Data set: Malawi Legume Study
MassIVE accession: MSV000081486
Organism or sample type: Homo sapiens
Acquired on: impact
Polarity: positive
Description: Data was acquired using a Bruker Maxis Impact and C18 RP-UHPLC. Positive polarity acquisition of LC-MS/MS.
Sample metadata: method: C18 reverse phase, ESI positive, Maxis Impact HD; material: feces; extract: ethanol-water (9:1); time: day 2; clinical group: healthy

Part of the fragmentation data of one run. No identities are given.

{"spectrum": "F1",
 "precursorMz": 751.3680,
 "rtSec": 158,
 "mzs": [366.1399,204.0873,138.0564,168.0638,545.2958,367.1446,181.1002,751.3690,546.2933,670.3429,186.0768,126.0563,199.1077,139.0560,205.0884,144.0638,670.8365,426.2313,171.1141,652.4072,368.1437,407.2677,589.3203,731.2653,294.1829,234.1104,206.0979,671.3370],
 "intensities": [100,78,54,34,30,22,13,10,9,8,8,8,7,7,6,6,6,6,6,5,4,4,4,4,4,4,4,4]}

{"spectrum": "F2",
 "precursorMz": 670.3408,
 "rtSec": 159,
 "mzs": [204.0877,138.0543,186.0761,126.0540,144.0646,205.0915,545.3023,199.1107,168.0695,545.2837,171.1161,622.0237,329.1818,425.2708,546.2935,426.2343,181.0902,557.5084,157.1051,366.1368,312.1992,204.0364,561.1075,665.8627,353.0845,569.2156,253.2021,325.0349],
 "intensities": [100,19,17,14,14,11,9,8,8,8,7,6,5,5,5,5,4,4,4,4,4,3,3,3,3,3,3,3]}

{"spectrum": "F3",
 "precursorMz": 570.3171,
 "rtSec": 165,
 "mzs": [570.3148,237.9977,473.3073,486.3241,418.2950,462.5002,279.1789,320.0015,357.0824,405.1840,450.0660,480.0881,568.2461,459.2748,475.2745,287.2338,389.8484,397.0185,453.5229,191.9226,268.8958,326.0921,536.0121,567.2534,181.0592,226.8509,397.2843,233.7576],
 "intensities": [100,71,62,58,55,55,52,49,49,49,49,49,49,48,46,45,45,43,43,42,42,42,42,42,40,40,40,38]}

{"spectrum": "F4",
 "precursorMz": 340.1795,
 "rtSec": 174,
 "mzs": [340.1782,338.1093,247.1325,198.9466,203.0578,171.1353,276.9104,218.0844,281.1350,159.1159,212.9295,316.1490,210.0234,295.0327,179.0049,315.9413,117.0724,128.9878,190.0401,309.9041,337.8747,98.9558,179.0737,331.1895,294.0392,338.0195,250.9682,315.2160],
 "intensities": [100,45,11,11,10,9,9,9,9,9,9,9,8,8,8,7,7,7,7,7,6,6,6,6,6,6,6,6]}

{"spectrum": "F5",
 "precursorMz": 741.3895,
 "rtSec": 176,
 "mzs": [741.3900,482.8829,506.3153,612.0134,340.1631,584.3922,480.2896,566.5829,437.3592,624.1591,640.6243,657.0265,460.0077,630.0930,483.6730,587.0962,328.1697,502.0067,572.2590,635.1744,450.1195,327.8813,339.2209,434.4850,609.7775,653.7246,739.0491,207.0531],
 "intensities": [100,13,12,12,11,11,11,11,10,10,10,10,10,10,9,9,9,9,9,9,8,8,8,8,8,8,8,7]}

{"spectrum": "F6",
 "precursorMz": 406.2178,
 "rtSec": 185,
 "mzs": [406.2191,403.7111,357.2299,144.0777,364.0283,217.0345,337.2163,369.0936,89.0594,149.0628,279.9879,153.0679,171.9925,307.2968,157.0440,309.0247,371.2589,379.9931,225.0525,250.0165,385.1745,270.0360,133.0850,381.0008,399.0449,275.1682,149.1395,188.9151],
 "intensities": [100,12,10,9,9,8,8,8,7,7,7,7,7,7,7,7,7,7,6,6,6,6,6,6,6,6,5,5]}

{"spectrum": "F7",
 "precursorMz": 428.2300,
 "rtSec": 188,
 "mzs": [428.2341,426.7177,426.2282,293.0497,354.7966,303.1815,417.2478,340.9088,126.0489,384.8770,233.0703,337.1992,133.0840,137.0221,313.2100,404.4198,148.0782,337.1183,367.1575,130.0679,215.0004,298.1789,324.3539,97.1020,159.0876,261.1231,87.0439,299.1308],
 "intensities": [100,23,18,13,13,12,12,9,9,9,9,9,8,8,8,8,8,8,8,8,8,8,8,7,7,7,7,7]}

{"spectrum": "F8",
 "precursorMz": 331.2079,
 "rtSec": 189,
 "mzs": [331.2076,149.0589,121.0369,252.0322,164.0211,221.0370,113.0616,105.0347,296.9755,155.0209,329.1920,201.0402,329.6629,203.1787,232.0690,215.1220,272.1752,329.1004,190.9530,321.0029,253.1887,326.0222,196.9436,225.2765,274.0856,310.8546],
 "intensities": [100,16,6,6,6,6,5,5,5,5,5,5,5,4,4,4,4,4,4,4,4,4,3,3,3,3]}

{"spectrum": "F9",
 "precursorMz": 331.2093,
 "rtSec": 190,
 "mzs": [331.2096,329.1858,192.9666,309.2466,313.8955,191.0238,158.9739,291.0537,231.1608,254.1029,286.0794,231.0523,257.0267,278.9352,283.0326,300.1665,285.2186,291.1078,304.1375,177.0165,127.0698,195.1401,282.9838,284.1620,147.0833,151.0762,220.9713,313.2598],
 "intensities": [100,19,10,9,9,8,8,8,7,7,6,6,6,6,6,6,6,6,6,5,5,5,5,5,5,5,5,4]}

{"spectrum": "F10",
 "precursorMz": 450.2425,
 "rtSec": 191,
 "mzs": [450.2448,407.0540,133.0597,298.1832,350.9861,191.0232,340.0271,133.0838,381.9326,309.1408,223.1102,436.4036,394.0776,153.0731,177.1077,265.1968,401.0787,448.2383,228.9867,255.1406,286.0577,321.1230,201.0117,251.1496,365.2817,90.0628,446.9860,447.7316],
 "intensities": [100,15,14,11,10,9,9,9,9,8,8,8,8,7,7,7,7,7,7,7,7,7,7,7,7,6,6,6]}

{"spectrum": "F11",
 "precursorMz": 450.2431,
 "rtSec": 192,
 "mzs": [450.2429,355.0203,355.7029,237.1059,341.1395,317.1931,447.7473,306.9641,426.4468,448.2548,316.0536,380.2049,411.3756,447.2176,230.1059,161.1375,166.0903,291.0746,100.0808,222.0966,332.0945,341.2406,364.8731,422.0417,89.0624,201.0366,344.2140,412.0207],
 "intensities": [100,17,15,13,12,12,12,11,10,10,10,10,10,10,10,9,9,9,9,9,9,9,8,8,8,8,8,8]}

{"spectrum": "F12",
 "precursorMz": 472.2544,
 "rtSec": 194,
 "mzs": [472.2568,469.7498,118.0656,417.0342,356.8474,443.1736,89.0585,207.0531,404.2814,274.0170,317.0905,422.2396,87.0447,338.2039,310.0566,395.9960,413.9881,335.0282,160.9308,299.1448,356.8840,358.1956,390.8876,453.1747,177.1184,429.0521,470.7384,312.9527],
 "intensities": [100,15,12,12,10,10,10,10,9,9,9,9,8,8,8,8,8,8,7,7,7,7,7,7,7,7,7,6]}

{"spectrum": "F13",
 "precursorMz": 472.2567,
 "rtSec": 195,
 "mzs": [472.2531,469.2429,470.2522,400.7608,470.7307,429.1324,208.9564,334.0368,461.2567,276.1542,359.2419,345.3463,140.0695,442.7344,133.0824,303.7966,390.3717,391.1881,372.1594,392.0326,429.7821,433.3313,440.9646,332.0572,357.2323,399.0849,417.2309,425.5091],
 "intensities": [100,18,14,13,13,12,12,11,11,10,10,10,10,9,9,9,9,9,8,8,8,8,8,8,8,8,8,8]}

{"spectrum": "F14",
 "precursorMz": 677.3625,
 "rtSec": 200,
 "mzs": [677.3644,675.3267,666.3644,376.9981,674.3687,671.8930,675.4869,133.0823,527.4932,346.8514,528.0021,136.0763,674.8340,675.0790,667.3646,434.2133,309.7986,666.4940,337.1186,316.1783,429.9743,437.2383,565.5842,636.5287,668.3740,481.6535,183.9030,639.7130],
 "intensities": [100,19,14,12,12,12,12,11,10,10,9,9,9,9,8,8,8,8,8,7,7,7,7,7,7,7,7,7]}

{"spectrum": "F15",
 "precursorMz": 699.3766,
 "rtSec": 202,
 "mzs": [699.3707,697.3788,696.8672,696.3097,696.3652,384.2451,674.3729,319.0543,389.6813,500.2325,696.8231,349.3332,494.0350,696.2275,136.0755,519.0894,627.0451,667.6083,511.5417,532.2083,534.0276,543.2087,615.3486,490.0600,578.9670,443.9525,512.2371,529.1667],
 "intensities": [100,23,21,16,13,12,12,11,11,11,11,11,10,10,10,10,10,10,9,9,9,9,9,9,9,9,8,8]}

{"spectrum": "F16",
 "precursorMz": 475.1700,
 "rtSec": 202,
 "mzs": [299.1368,300.1420,211.1263,475.1737,208.0601,440.0168,221.1405,284.1140,185.1307,412.8190,354.7950,238.1315,459.1148,472.2967,300.1109,224.9162,335.0753,248.0873,154.0211,286.9317,427.9725,180.0978,299.0160,462.5504,110.9561,328.9737,183.1152,368.0980],
 "intensities": [100,31,20,19,14,12,12,11,10,10,10,10,10,9,9,9,8,8,8,8,8,7,7,7,7,7,7,7]}

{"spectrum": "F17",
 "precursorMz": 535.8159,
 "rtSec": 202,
 "mzs": [210.1210,89.0602,226.0613,527.2932,527.3254,277.0975,201.1209,490.6985,364.1048,359.1757,122.0673,137.8466,369.0440,407.0800,388.8759,469.5605,166.0929,292.0276,387.1033,493.8372,504.7306,153.0938,308.8479,202.9575,328.0901,425.2096,484.8442,276.1533],
 "intensities": [100,97,62,62,60,49,44,42,41,40,38,38,38,38,37,37,36,36,36,36,36,35,35,33,33,33,33,32]}

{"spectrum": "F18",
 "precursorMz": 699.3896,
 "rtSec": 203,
 "mzs": [696.3618,688.3801,696.9175,441.7296,133.0830,509.8741,696.8760,172.0250,281.0739,542.0414,283.1725,503.0099,190.0775,524.0225,662.5269,697.3784,405.1485,559.9603,303.0527,540.0220,696.2825,359.1532,563.6109,670.0796,463.2594,580.0908,640.3712,301.1047],
 "intensities": [100,69,62,57,47,46,43,42,38,36,35,35,34,31,31,31,30,30,29,28,28,27,27,27,26,26,26,25]}

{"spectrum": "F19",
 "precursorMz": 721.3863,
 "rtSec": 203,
 "mzs": [721.3796,718.3702,675.1060,460.0169,710.8791,718.8956,128.0713,574.4849,639.4526,280.1482,719.3824,653.6084,389.0771,559.2154,559.4811,707.6274,240.1143,283.1526,603.6241,630.6661,356.7493,696.3688,713.4543,718.1047,285.0539,305.1560,486.0720,521.3394],
 "intensities": [100,34,24,19,19,16,15,15,15,14,14,13,12,12,12,12,12,12,12,12,11,11,11,11,11,11,11,11]}

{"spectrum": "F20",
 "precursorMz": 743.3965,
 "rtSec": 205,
 "mzs": [743.3907,740.9139,133.0818,732.4144,741.4116,259.0837,710.8984,740.3732,606.0157,732.9084,89.0620,374.8256,629.6078,710.3954,290.1639,569.2156,636.3168,741.1218,362.4189,531.0284,305.1547,349.0325,399.3274,618.3300,632.7378,387.9959,509.8135,627.9979],
 "intensities": [100,30,26,24,23,19,18,18,17,17,16,16,15,15,14,14,13,13,12,12,12,12,12,12,12,11,11,11]}

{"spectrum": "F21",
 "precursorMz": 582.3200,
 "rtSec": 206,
 "mzs": [582.3181,579.8354,133.0847,177.1130,579.3077,464.0002,566.2816,144.0761,513.5131,571.8252,466.3717,369.0231,476.9809,136.0744,517.0717,533.3061,316.1619,359.1225,87.0458,89.0532,494.9413,580.2888,495.3584,277.0871,394.4859,403.1553,200.8899,219.0246],
 "intensities": [100,20,7,5,5,5,5,5,5,5,4,4,4,4,4,4,4,4,4,4,4,4,4,4,4,3,3,3]}

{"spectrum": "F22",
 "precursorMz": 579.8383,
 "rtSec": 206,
 "mzs": [89.0593,571.3187,337.1045,384.0659,567.2813,415.0834,577.3857,115.9581,182.9997,91.0435,373.2245,571.7911,579.8425,319.2824,408.2470,535.9469,228.9632,429.3827,322.0282,456.0882,254.2044,297.8701,302.1305,463.2591,518.5837,199.1490,389.1330,432.8105],
 "intensities": [100,84,78,78,78,76,76,73,73,71,71,71,71,67,64,64,62,62,60,60,58,58,58,58,58,53,53,53]}

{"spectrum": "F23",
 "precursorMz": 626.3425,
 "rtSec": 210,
 "mzs": [623.0266,626.3412,624.0345,623.8708,244.9240,541.0054,285.1304,623.8226,624.3604,622.0132,609.9435,414.9654,247.9316,539.9958,387.2534,542.2397,162.9249,288.9280,559.0167,287.9426,401.0872,472.9767,267.9462,186.9905,510.9069,521.5875,196.0815,617.4019],
 "intensities": [100,49,29,15,11,11,10,9,9,9,8,6,6,6,6,6,6,6,5,5,5,5,5,5,5,5,5,5]}

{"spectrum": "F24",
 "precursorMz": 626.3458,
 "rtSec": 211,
 "mzs": [623.0262,626.3506,624.0210,624.3798,476.9988,615.3593,623.3812,133.0860,622.7415,394.9764,541.0060,539.9958,622.0293,290.9260,375.2091,246.9184,400.3012,331.9597,432.9911,540.0249,555.3357,516.2056,547.9698,497.8649,444.0064,593.6038,177.0584,191.9563],
 "intensities": [100,54,13,10,8,8,7,7,7,7,7,6,6,6,6,6,6,6,6,6,5,5,5,5,5,5,5,5]}

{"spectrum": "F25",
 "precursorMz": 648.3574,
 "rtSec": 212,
 "mzs": [648.3557,337.1075,645.8756,646.3449,434.3167,498.4648,525.6090,545.9564,590.4446,391.2582,491.9470,569.0737,85.1008,123.0833,309.9286,562.2231,604.1049,340.2194,398.0293,415.3236,567.2783,587.8037,542.9299,426.0899,517.0787,561.9711,609.6068,615.3835],
 "intensities": [100,30,23,16,14,14,12,12,12,11,10,10,10,10,10,10,10,10,10,10,10,10,9,9,9,9,9,9]}

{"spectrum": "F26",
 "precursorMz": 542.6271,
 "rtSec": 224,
 "mzs": [542.6316,540.6228,540.9526,177.1126,519.4478,306.9047,308.7019,540.8953,235.7902,324.8374,539.3259,248.0882,210.0693,347.2388,217.9776,283.9532,452.9175,523.0735,235.1215,144.0601,173.1158,254.0932,540.3797,278.9988,365.0140,135.1177,166.9932,376.1268],
 "intensities": [100,52,52,18,12,11,11,10,10,10,10,9,9,9,9,9,9,9,8,8,8,8,8,8,8,8,8,8]}

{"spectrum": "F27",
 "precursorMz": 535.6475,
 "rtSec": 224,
 "mzs": [133.0846,89.0588,177.1126,265.1478,221.1378,155.1060,87.0416,168.1055,483.3448,102.0673,516.2098,188.1001,517.2487,497.2505,385.2305,415.2411,510.3000,125.0732,145.0263,384.1323,80.0542,165.1259,224.1207,441.2549,210.1110,267.0465,393.0989,485.3341],
 "intensities": [100,85,79,36,33,31,26,25,17,17,15,14,14,14,13,13,13,13,12,12,12,12,12,12,12,12,12,12]}

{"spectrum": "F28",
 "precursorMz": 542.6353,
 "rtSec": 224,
 "mzs": [89.0582,133.0854,189.1058,155.0976,177.1129,303.1343,102.0663,133.0644,232.1257,243.1429,351.8166,221.1344,241.1284,109.0229,162.0938,441.2011,422.1322,80.0533,279.1008,523.2567,116.0778,190.1228,371.0937,388.8601,258.0424,404.1847,144.0561,113.0573],
 "intensities": [100,39,34,27,17,17,16,15,15,15,14,13,13,13,12,12,12,11,11,11,11,11,10,10,10,10,10,9]}

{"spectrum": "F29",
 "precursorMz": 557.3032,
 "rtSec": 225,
 "mzs": [557.3024,555.2887,89.0597,236.1321,555.6292,366.1814,186.1159,177.1140,188.1056,294.8232,508.6028,554.8798,249.1718,410.1765,412.4943,429.8157,513.0869,514.3360,522.5113,550.2957,555.4462,323.0170,334.8687,511.6245,540.6044,272.9442,517.1135,154.9427],
 "intensities": [100,33,21,16,14,12,11,10,9,9,8,8,8,8,8,8,8,8,8,8,8,8,8,8,8,8,8,7]}

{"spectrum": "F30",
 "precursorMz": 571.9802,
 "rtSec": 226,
 "mzs": [571.9855,473.1375,323.8456,386.2350,167.0839,569.9664,570.3105,232.1324,570.2346,241.1391,187.0909,213.7928,320.1696,388.0736,242.1394,142.9355,390.3816,414.2228,284.8559,236.9140,255.1709,302.9348,447.2606,468.9000,540.4832,407.4589,516.3774,405.1920],
 "intensities": [100,16,15,13,13,13,13,12,12,10,10,9,9,9,9,9,9,9,8,8,8,8,8,8,8,8,8,8]}

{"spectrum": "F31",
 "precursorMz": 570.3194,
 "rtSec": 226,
 "mzs": [133.0857,429.2355,177.1138,89.0570,500.6857,243.0571,548.1525,491.5274,546.2117,213.7946,238.9696,272.9088,155.0991,373.2240,526.4422,536.6505,257.1360,372.1306,451.2480,531.0722,457.5088,492.1201,562.9722,294.0412,551.1895,567.2703,504.7356,564.6434],
 "intensities": [100,80,76,55,53,41,41,39,39,37,37,37,36,35,35,35,34,34,34,34,33,33,33,32,32,32,31,31]}

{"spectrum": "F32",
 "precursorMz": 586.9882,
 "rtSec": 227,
 "mzs": [586.9877,584.6464,343.1568,584.9906,585.3101,239.2081,490.2811,387.2196,147.0430,235.7945,483.1305,524.6296,585.3460,237.9496,188.0975,287.1386,457.3246,490.8055,572.3145,579.3148,353.6801,151.1221,218.0954,414.3615,526.6806,283.1656,501.6646,562.9375],
 "intensities": [100,63,40,38,20,16,15,14,13,13,13,12,12,11,11,11,11,11,11,11,11,10,10,10,10,10,10,10]}

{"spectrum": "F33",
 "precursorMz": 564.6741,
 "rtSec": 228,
 "mzs": [177.1111,133.0851,89.0575,221.1379,155.1003,199.1236,124.0789,265.1595,102.0678,223.0974,543.1930,445.2166,178.1116,371.2273,537.9091,266.1617,309.1844,454.0198,516.9943,146.0933,254.1385,144.0778,530.2059,164.1075,298.1684,299.1496,479.0884,483.2510],
 "intensities": [100,78,62,35,28,27,19,16,15,15,14,13,11,10,10,9,9,9,9,8,8,8,8,7,7,7,7,7]}

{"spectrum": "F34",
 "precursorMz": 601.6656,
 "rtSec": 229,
 "mzs": [601.6707,177.1101,599.3238,598.6548,276.1616,133.0840,166.0828,584.6566,595.6830,405.0438,389.4313,336.0599,495.0022,593.9832,298.1481,395.7634,439.1076,466.2844,188.1061,306.1537,410.0962,568.2034,599.9986,196.1544,489.0509,594.3325,599.6705,301.1172],
 "intensities": [100,23,21,17,16,13,12,12,12,11,11,11,11,11,10,10,10,10,10,10,10,10,10,10,9,9,9,9]}

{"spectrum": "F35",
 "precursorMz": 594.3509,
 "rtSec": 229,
 "mzs": [89.0589,133.0838,177.1109,221.1364,243.1456,591.3129,155.0992,199.1227,175.0979,265.1587,343.1566,102.0648,592.2416,87.0415,166.0743,80.0539,522.1890,344.1690,124.0840,212.1772,555.1421,467.1576,90.0630,134.0902,232.1347,441.2572,178.1101,324.2061],
 "intensities": [100,76,57,51,49,44,38,35,25,24,23,22,21,19,19,19,17,15,14,14,14,14,13,13,13,12,12,12]}

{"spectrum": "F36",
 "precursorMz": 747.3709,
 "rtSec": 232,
 "mzs": [355.2604,373.2703,374.2721,356.2626,391.2850,159.1142,199.1492,319.2521,337.2574,744.1803,526.0950,313.2202,338.2478,167.0052,247.1652,409.2888,646.3693,74.8824,261.1812,355.0180,483.1998,245.1611,214.7982,408.7253,173.1337,357.1096,133.0897,437.1675],
 "intensities": [100,60,24,24,11,7,6,6,5,4,4,4,4,4,4,4,4,4,4,4,4,4,3,3,3,3,3,3]}

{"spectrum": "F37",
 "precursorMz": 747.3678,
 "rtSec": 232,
 "mzs": [373.2682,355.2592,356.2609,374.2714,391.2798,375.2824,245.1525,374.2387,199.1444,585.3206,337.2526,213.1649,357.2799,195.1187,392.2789,163.0613,662.7607,248.1795,261.1776,686.0179,727.0214,227.1771,355.2143,647.2006,209.1318,338.2488,215.1768],
 "intensities": [100,98,28,21,16,9,7,7,6,6,6,5,5,4,4,4,4,3,3,3,3,3,3,3,3,3,3]}

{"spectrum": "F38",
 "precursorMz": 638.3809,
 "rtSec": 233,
 "mzs": [133.0854,177.1122,89.0581,210.1172,221.1346,124.0796,265.1593,113.0556,131.0692,600.7255,537.3189,276.1535,125.0883,232.1280,178.1825,279.8426,168.1099,337.1061,202.0735,309.1685,635.3334,360.0812,159.1024,257.8120,490.5115,627.2803,87.0417,164.1050],
 "intensities": [100,69,38,32,32,28,22,22,19,15,15,15,14,14,13,13,13,12,12,12,11,11,11,11,10,10,10,10]}

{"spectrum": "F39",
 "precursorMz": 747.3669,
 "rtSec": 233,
 "mzs": [355.2582,373.2695,356.2601,374.2738,133.0541,213.1625,557.9089,639.8825,512.8027,631.8929,391.2696,613.5657,589.1959,525.7644,637.8860,340.9137,133.0833,145.0968,373.8497,581.4455,354.9910,400.0850,624.6628,413.2204,691.3109,529.0150,133.0989,185.1247],
 "intensities": [100,45,33,18,13,10,10,10,10,10,9,9,9,8,8,8,8,8,8,8,7,7,7,7,7,7,7,7]}

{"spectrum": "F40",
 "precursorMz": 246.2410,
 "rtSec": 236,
 "mzs": [246.2404,224.1236,203.1088,225.1295,107.0776,242.1357,158.0680,234.0449,124.0821,174.0982,208.1155,215.1186,88.0361,181.2145,229.2229,181.0401,145.1013,184.0986,202.2146,205.0028,210.9267,239.1822,185.0706,233.1380,88.0725,130.9446,227.1751,119.0571],
 "intensities": [100,11,6,5,4,4,3,3,3,3,3,3,3,3,3,3,3,3,3,3,3,3,2,2,2,2,2,2]}

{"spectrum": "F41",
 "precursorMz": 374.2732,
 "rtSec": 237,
 "mzs": [355.2597,356.2616,374.2740,119.0850,213.1650,337.2500,159.1152,145.0993,245.1497,357.2700,227.1734,131.0842,121.0996,107.0842,185.1313,207.1367,273.1840],
 "intensities": [100,24,15,7,7,7,6,5,5,4,4,3,3,3,3,3,3]}

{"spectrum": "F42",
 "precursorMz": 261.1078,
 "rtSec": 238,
 "mzs": [261.1099,204.8683,216.9175,175.0165,206.0717,238.8892,193.0040,112.0376,232.9896,238.1287,239.0172],
 "intensities": [100,10,9,7,7,6,6,6,6,5,5]}

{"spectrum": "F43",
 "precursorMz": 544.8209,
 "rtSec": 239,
 "mzs": [133.0843,89.0580,177.1125,155.0962,124.0789,146.0893,283.1763,164.1048,102.0626,221.1382,168.1064,87.0408,542.5538,199.1321,111.0730,265.1636,279.0626,144.0794,240.1265,315.0918,81.0672,295.1958,515.7420,537.2944,334.8208,491.4328,147.0358,399.8594],
 "intensities": [100,66,65,39,34,25,23,23,22,17,16,16,15,15,15,13,13,11,11,11,10,10,10,10,10,10,10,9]}

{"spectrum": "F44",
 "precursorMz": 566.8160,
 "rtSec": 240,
 "mzs": [133.0851,124.0811,89.0592,146.0942,566.8077,177.1107,221.1394,166.0912,254.1411,155.0971,174.0723,251.8092,309.2002,199.1257,411.2193,87.0425,175.0926,80.0530,102.0659,546.2185,527.1816,188.1021,485.5010,227.8795,563.8177,189.0426,210.1168,336.0923],
 "intensities": [100,48,45,43,36,28,28,24,22,21,21,20,20,20,19,18,18,18,17,15,14,14,14,13,12,12,12,12]}

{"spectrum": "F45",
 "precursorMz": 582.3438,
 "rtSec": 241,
 "mzs": [133.0847,89.0592,80.0538,177.1103,166.0874,188.0993,232.1264,144.0744,111.0713,146.0926,102.0659,199.1231,254.1443,221.1190,178.1157,131.0684,355.2604,155.0972,168.1036,221.1421,124.0812,210.1175,549.1794,265.1429,87.0422,280.1745,307.8343,134.0867],
 "intensities": [100,78,55,53,35,35,33,29,29,26,25,23,23,21,20,20,17,16,16,16,15,14,14,13,12,11,11,11]}

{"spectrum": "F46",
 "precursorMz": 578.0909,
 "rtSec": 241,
 "mzs": [133.0853,89.0583,177.1114,102.0655,221.1393,124.0806,164.1032,87.0423,168.1044,199.1241,146.0930,80.0533,155.0962,210.1142,134.0894,576.5719,178.1198,265.1690,571.3491,235.7973,161.1145,315.1296,144.0751,219.0953,220.1695,283.1708,439.2524,379.4423],
 "intensities": [100,80,73,43,43,42,23,22,21,19,19,17,16,14,13,13,9,9,9,9,8,8,8,8,8,8,7,7]}

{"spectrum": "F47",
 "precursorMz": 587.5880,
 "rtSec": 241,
 "mzs": [133.0844,89.0583,124.0806,177.1137,221.1385,80.0526,166.0972,199.1275,243.1478,155.0992,146.0970,210.1145,144.0769,355.2610,391.1818,216.1201,283.1842,102.0629,134.0915,374.2822,111.0745,168.1050,582.3336,117.0908,276.1529,384.2106,498.1897,411.2138],
 "intensities": [100,60,53,40,30,28,24,21,20,17,16,15,14,13,12,12,11,10,10,10,10,10,10,10,10,10,9,9]}

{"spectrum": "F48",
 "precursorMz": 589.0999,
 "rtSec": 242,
 "mzs": [89.0585,133.0846,177.1102,124.0804,221.1352,102.0663,199.1266,146.0941,87.0421,80.0542,155.0955,265.1603,190.1193,168.1072,243.1490,166.0866,107.0674,219.1132,212.1344,283.1730,587.2731,132.0750,134.0863,210.1197,113.0591,193.1103,211.1187,572.3402],
 "intensities": [100,96,80,47,31,30,26,24,19,18,13,12,11,11,10,8,8,8,7,7,7,6,6,6,6,6,6,6]}

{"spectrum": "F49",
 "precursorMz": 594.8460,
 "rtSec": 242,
 "mzs": [133.0853,177.1098,89.0585,210.1142,102.0664,188.1016,166.0960,124.0776,221.1375,199.1251,413.2325,134.0840,155.0960,547.2170,146.0928,254.1377,190.1134,193.1024,251.0892,511.2017,252.0952,299.0732,87.0418,551.0381,90.0619,529.1986,280.1577,318.1019],
 "intensities": [100,71,68,45,38,31,31,28,27,26,25,25,22,20,18,16,16,14,14,14,13,13,13,12,12,12,12,12]}

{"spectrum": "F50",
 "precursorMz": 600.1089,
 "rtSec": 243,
 "mzs": [133.0851,89.0588,177.1093,199.1245,221.1382,146.0935,102.0674,124.0790,155.0978,80.0544,243.1490,166.0901,168.1047,117.0900,134.0881,265.1646,188.0998,222.1414,87.0420,327.1972,257.8179,287.1755,309.1860,90.0616,210.1170,111.0721,131.0724,190.1199],
 "intensities": [100,76,46,43,34,32,22,22,19,15,14,12,12,11,10,10,9,9,8,8,8,7,7,6,6,6,6,5]}

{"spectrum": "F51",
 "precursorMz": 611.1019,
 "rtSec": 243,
 "mzs": [89.0581,177.1115,133.0842,168.1053,102.0660,164.1033,166.0865,124.0750,146.0931,210.1151,609.3288,80.0523,221.1358,199.1261,265.1615,609.5872,117.0904,175.0957,437.2332,134.0888,232.1294,243.1401,139.0505,605.4752,137.0599,144.0811,155.0975,188.1040],
 "intensities": [100,82,72,36,28,25,24,22,18,18,16,16,14,14,13,13,12,12,12,11,11,11,10,10,9,9,9,9]}
